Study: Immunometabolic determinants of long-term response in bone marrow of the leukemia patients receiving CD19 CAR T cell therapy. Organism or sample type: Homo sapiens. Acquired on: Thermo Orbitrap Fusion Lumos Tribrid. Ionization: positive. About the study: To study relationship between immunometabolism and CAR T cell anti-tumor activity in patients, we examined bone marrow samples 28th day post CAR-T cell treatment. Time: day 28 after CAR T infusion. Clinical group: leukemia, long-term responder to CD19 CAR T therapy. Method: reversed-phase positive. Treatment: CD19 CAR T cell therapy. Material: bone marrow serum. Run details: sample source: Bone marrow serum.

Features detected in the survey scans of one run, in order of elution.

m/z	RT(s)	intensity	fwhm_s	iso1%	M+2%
531.220	542	1.1e6	2	28	-
237.185	542	1.1e6	4	-	-
255.195	542	9.6e5	4	-	-
287.201	542	8.0e5	2	-	-
601.302	543	3.7e6	2	45	-
311.185	543	3.0e6	2	-	-
460.204	543	2.5e6	3	41	-
415.212	543	8.7e5	2	-	-
299.183	543	7.5e5	3	-	-
398.326	543	2.6e6	3	30	-
331.002	543	1.7e6	3	-	-
251.000	543	9.7e5	4	-	-
171.138	544	2.4e6	3	-	-
338.254	544	2.3e6	2	-	-
343.209	544	1.7e6	2	-	-
368.113	544	1.6e6	3	-	-
321.227	544	1.5e6	2	-	-
446.290	544	1.1e6	2	-	-
382.280	545	2.3e6	2	-	-
362.217	545	1.9e6	11	16	-
172.170	545	1.7e6	3	-	-
387.235	545	7.7e5	2	-	-
683.473	545	7.5e5	6	69	-
112.018	546	5.3e6	11	-	-
378.240	546	1.8e6	3	27	-
778.551	546	1.3e6	7	-	-
480.213	546	9.5e5	2	-	-
390.249	546	8.2e5	11	-	-
705.486	546	7.7e5	6	62	-
115.964	546	3.0e6	6	-	-
734.526	546	1.8e6	7	36	-
163.039	546	1.2e6	3	-	-
661.460	547	8.7e5	5	62	-
690.499	548	2.4e6	8	41	10
480.345	548	1.4e6	21	30	-
559.392	549	1.1e6	6	43	-
581.405	549	7.9e5	7	61	-
194.118	549	4.0e6	4	-	-
116.962	549	3.2e6	31	-	-
646.474	549	2.7e6	8	37	12
617.434	549	8.2e5	6	53	-
639.447	550	7.7e5	6	-	-
285.095	550	1.8e6	3	-	-
236.111	550	9.7e5	2	-	-
602.447	551	3.1e6	8	36	8
378.212	551	2.8e6	3	18	-
406.244	551	7.8e5	4	-	-
537.379	551	1.4e6	7	21	-
116.962	552	3.4e6	3	-	-
515.366	552	1.4e6	8	62	-
493.353	552	1.6e6	8	57	-
471.340	553	2.0e6	7	53	-
623.342	553	1.4e6	3	-	-
676.465	553	9.7e5	7	60	-
540.366	553	9.5e5	3	-	-
558.421	554	3.7e6	6	28	6
449.327	554	1.6e6	8	58	-
119.086	554	5.2e6	2	-	-
250.119	554	1.9e6	3	-	-
135.080	554	1.7e6	2	-	-
281.138	554	1.6e6	2	-	-
453.168	554	1.3e6	2	-	-
548.371	554	1.1e6	16	-	-
880.619	554	9.5e5	6	34	-
632.439	555	1.5e6	7	63	-
115.964	555	3.1e6	5	-	-
836.593	555	1.6e6	9	47	23
427.314	555	1.4e6	7	48	-
654.453	555	1.0e6	7	64	-
178.289	555	9.2e5	6	-	-
279.232	555	8.1e5	3	-	-
514.395	556	3.4e6	6	26	7
610.427	556	1.7e6	8	67	-
313.238	557	7.6e5	6	-	-
116.962	558	3.9e6	7	-	-
588.413	558	2.1e6	7	69	-
470.369	559	3.4e6	5	27	-
792.567	559	3.0e6	7	46	12
566.400	559	2.7e6	7	57	-
748.541	560	4.7e6	7	44	11
544.387	560	3.4e6	8	55	-
727.500	560	1.0e6	7	79	-
209.154	560	8.4e5	3	-	-
535.874	560	8.0e5	8	59	-
249.149	560	4.9e6	3	-	-
123.080	560	2.9e6	74	11	-
235.133	560	2.0e6	3	-	-
705.486	560	1.5e6	7	93	-
629.297	560	1.1e6	3	-	-
513.861	560	9.2e5	6	69	-
279.232	560	8.0e5	3	-	-
217.067	560	7.6e5	2	-	-
374.128	560	7.4e5	4	-	-
394.097	561	5.4e6	3	22	17
627.248	561	3.2e6	2	44	-
643.219	561	3.2e6	2	-	-
642.214	561	2.7e6	2	-	-
277.143	561	2.1e6	2	-	-
611.282	561	2.1e6	3	-	-
633.264	561	1.8e6	2	-	-
